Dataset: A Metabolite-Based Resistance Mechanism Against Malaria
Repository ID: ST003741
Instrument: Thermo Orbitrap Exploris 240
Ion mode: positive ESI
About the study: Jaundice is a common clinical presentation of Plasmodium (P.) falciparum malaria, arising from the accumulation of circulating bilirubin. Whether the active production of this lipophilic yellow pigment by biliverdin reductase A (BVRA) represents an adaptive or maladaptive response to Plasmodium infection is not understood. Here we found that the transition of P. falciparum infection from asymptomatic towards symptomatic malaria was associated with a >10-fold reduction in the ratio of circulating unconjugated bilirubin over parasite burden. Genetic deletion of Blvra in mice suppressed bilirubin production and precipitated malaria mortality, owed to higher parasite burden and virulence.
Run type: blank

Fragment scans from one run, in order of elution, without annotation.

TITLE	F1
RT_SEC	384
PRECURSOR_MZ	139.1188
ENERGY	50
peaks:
(63.0767,7)
(85.1093,7)
(92.1102,28)
(111.0917,12)
(121.0396,13)
(139.1227,100)
END

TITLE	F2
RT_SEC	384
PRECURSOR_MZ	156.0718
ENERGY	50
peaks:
(60.0564,100)
(63.0174,52)
(90.1186,46)
(140.1557,46)
END

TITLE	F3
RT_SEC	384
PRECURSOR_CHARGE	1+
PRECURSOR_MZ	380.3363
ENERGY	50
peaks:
(56.9661,93)
(109.0809,92)
(113.8906,96)
(126.1356,100)
END

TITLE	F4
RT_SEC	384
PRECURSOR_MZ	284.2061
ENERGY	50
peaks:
(54.6572,100)
(69.7820,86)
(70.3388,93)
(72.3432,90)
(73.4929,90)
(98.4311,90)
(182.9792,91)
(202.6224,95)
END

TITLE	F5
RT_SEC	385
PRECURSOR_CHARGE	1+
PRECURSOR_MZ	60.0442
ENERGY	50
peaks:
(42.0337,2)
(43.0177,37)
(47.9570,1)
(60.0443,100)
END

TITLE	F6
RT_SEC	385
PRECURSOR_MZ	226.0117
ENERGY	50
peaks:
(60.3563,83)
(67.3615,96)
(74.2655,83)
(142.7348,100)
END

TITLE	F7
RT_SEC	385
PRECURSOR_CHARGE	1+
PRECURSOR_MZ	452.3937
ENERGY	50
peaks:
(94.1049,73)
(95.0231,82)
(108.2203,76)
(116.7198,82)
(361.4845,73)
(379.9200,100)
END

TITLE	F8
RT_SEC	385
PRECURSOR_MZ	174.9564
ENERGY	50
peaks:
(96.5746,98)
(98.1469,100)
(132.5964,85)
(132.9510,84)
(142.8959,94)
END

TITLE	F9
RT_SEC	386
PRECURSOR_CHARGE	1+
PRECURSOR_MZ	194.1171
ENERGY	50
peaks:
(58.0651,25)
(107.0491,24)
(135.0439,100)
(194.1169,53)
END

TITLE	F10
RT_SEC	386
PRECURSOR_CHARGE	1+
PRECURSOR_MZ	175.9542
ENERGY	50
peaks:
(51.3136,78)
(59.3076,65)
(70.1598,80)
(93.9017,87)
(119.9072,73)
(134.9285,100)
END

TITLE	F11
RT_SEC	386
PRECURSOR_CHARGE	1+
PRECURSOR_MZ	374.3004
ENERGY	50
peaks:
(51.5650,93)
(52.3729,80)
(66.0253,77)
(70.7350,100)
(152.9621,90)
END

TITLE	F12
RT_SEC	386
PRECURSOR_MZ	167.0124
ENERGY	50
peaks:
(45.5529,81)
(46.1991,96)
(48.8045,81)
(51.5472,84)
(59.4837,100)
(63.7136,95)
(91.0738,79)
(112.0854,89)
END

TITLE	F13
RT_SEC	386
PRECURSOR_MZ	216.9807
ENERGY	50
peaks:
(57.7866,90)
(70.8694,91)
(71.3485,81)
(93.1187,100)
(116.2370,87)
(120.7991,100)
(139.8852,92)
END

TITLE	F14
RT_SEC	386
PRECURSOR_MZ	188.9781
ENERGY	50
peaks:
(57.7812,94)
(121.9729,100)
(157.8573,90)
END

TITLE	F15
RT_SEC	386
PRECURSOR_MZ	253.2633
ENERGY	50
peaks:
(67.0706,28)
(84.5515,21)
(93.1595,27)
(253.2644,100)
END

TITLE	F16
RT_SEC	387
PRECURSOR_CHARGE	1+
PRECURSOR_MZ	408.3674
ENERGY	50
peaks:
(97.8823,95)
(325.3948,100)
(365.3688,91)
(379.1337,96)
END

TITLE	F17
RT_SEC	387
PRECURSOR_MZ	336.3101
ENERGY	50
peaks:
(52.9092,100)
(80.6224,79)
(108.7160,89)
(258.5652,76)
(269.1164,99)
(290.3600,96)
END

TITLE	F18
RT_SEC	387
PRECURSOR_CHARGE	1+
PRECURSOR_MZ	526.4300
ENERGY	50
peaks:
(57.2050,100)
(208.5110,98)
(220.4674,95)
(509.6857,95)
END

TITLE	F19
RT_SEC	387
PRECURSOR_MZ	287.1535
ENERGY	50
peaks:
(155.9424,37)
(177.0678,88)
(180.0807,100)
(210.9720,29)
(279.1866,28)
END

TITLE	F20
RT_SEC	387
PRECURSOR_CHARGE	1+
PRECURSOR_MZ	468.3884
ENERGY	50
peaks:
(131.3230,88)
(169.2172,88)
(251.6547,98)
(423.1494,92)
(439.9750,85)
(442.5818,100)
END

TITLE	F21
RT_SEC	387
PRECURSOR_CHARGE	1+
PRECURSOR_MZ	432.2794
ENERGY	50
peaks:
(111.1146,73)
(125.8469,68)
(141.1197,78)
(393.7990,100)
END

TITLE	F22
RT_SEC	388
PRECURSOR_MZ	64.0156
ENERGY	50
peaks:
(46.7950,98)
(46.8359,100)
(47.3045,100)
END

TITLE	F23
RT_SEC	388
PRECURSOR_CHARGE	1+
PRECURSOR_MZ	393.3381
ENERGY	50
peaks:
(55.5777,13)
(74.8723,12)
(75.7056,13)
(109.5154,12)
(112.4482,12)
(242.3825,15)
(251.1653,18)
(299.8291,12)
(322.2534,100)
END

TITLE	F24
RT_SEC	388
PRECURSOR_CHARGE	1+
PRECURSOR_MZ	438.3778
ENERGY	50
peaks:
(56.9132,80)
(66.0045,100)
(114.0329,94)
(272.7637,78)
END

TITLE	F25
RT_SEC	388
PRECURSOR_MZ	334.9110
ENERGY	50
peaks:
(55.9377,84)
(151.0867,90)
(219.2573,100)
END

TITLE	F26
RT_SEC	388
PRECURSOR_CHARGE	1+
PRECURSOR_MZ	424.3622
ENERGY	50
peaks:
(50.3251,90)
(76.8857,89)
(79.8649,94)
(117.7360,85)
(121.3175,93)
(123.9966,89)
(177.5198,86)
(214.4732,90)
(297.4493,100)
(302.3673,82)
END

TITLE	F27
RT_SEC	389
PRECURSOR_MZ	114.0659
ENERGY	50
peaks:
(44.0494,100)
(114.0661,92)
END

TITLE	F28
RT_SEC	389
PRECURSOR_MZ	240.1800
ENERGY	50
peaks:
(56.1350,84)
(96.2845,100)
(153.7646,89)
(221.9647,95)
(225.9052,90)
END

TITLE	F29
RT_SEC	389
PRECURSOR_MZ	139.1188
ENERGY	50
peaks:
(60.4786,27)
(92.1102,100)
(98.0965,36)
(101.3937,24)
END

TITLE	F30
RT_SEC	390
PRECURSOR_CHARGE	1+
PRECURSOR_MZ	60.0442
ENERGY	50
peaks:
(42.0337,2)
(43.0178,38)
(60.0443,100)
END

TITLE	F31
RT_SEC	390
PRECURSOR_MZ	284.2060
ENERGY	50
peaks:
(88.1591,100)
(116.7131,91)
(157.4294,91)
(188.5685,92)
(210.3287,98)
(253.0606,97)
END

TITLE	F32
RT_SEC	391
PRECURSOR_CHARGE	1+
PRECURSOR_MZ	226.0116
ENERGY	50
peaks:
(50.4368,87)
(64.3111,81)
(71.2035,85)
(76.4521,81)
(103.2470,100)
END

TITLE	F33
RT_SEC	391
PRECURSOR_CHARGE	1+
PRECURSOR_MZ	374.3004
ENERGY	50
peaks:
(52.3398,82)
(57.2380,85)
(70.9618,91)
(92.1780,100)
(105.3725,93)
(126.2660,84)
(143.7423,86)
END

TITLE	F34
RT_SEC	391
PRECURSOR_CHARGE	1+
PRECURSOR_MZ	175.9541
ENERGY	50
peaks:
(46.4295,89)
(54.2279,96)
(168.2678,100)
END

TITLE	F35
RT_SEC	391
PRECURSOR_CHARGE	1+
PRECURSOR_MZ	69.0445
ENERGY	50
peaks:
(54.6701,10)
(69.0447,100)
END

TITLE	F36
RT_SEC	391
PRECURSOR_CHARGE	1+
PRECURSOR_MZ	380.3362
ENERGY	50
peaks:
(54.6715,99)
(115.0838,99)
(172.3493,94)
(262.9828,93)
(308.8639,100)
END

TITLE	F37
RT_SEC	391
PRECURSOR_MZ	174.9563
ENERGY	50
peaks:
(40.3934,95)
(42.9993,100)
(54.2365,93)
(57.1066,95)
(99.5360,95)
(133.9295,96)
END

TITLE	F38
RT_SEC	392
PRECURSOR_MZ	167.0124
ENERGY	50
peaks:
(49.6321,74)
(49.6678,67)
(51.7829,72)
(84.9595,100)
(135.9269,89)
END

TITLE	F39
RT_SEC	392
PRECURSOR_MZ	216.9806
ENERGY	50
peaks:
(61.8286,98)
(65.5126,97)
(139.8412,100)
END

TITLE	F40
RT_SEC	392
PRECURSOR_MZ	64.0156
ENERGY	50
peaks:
(49.5375,100)
(55.9952,96)
END
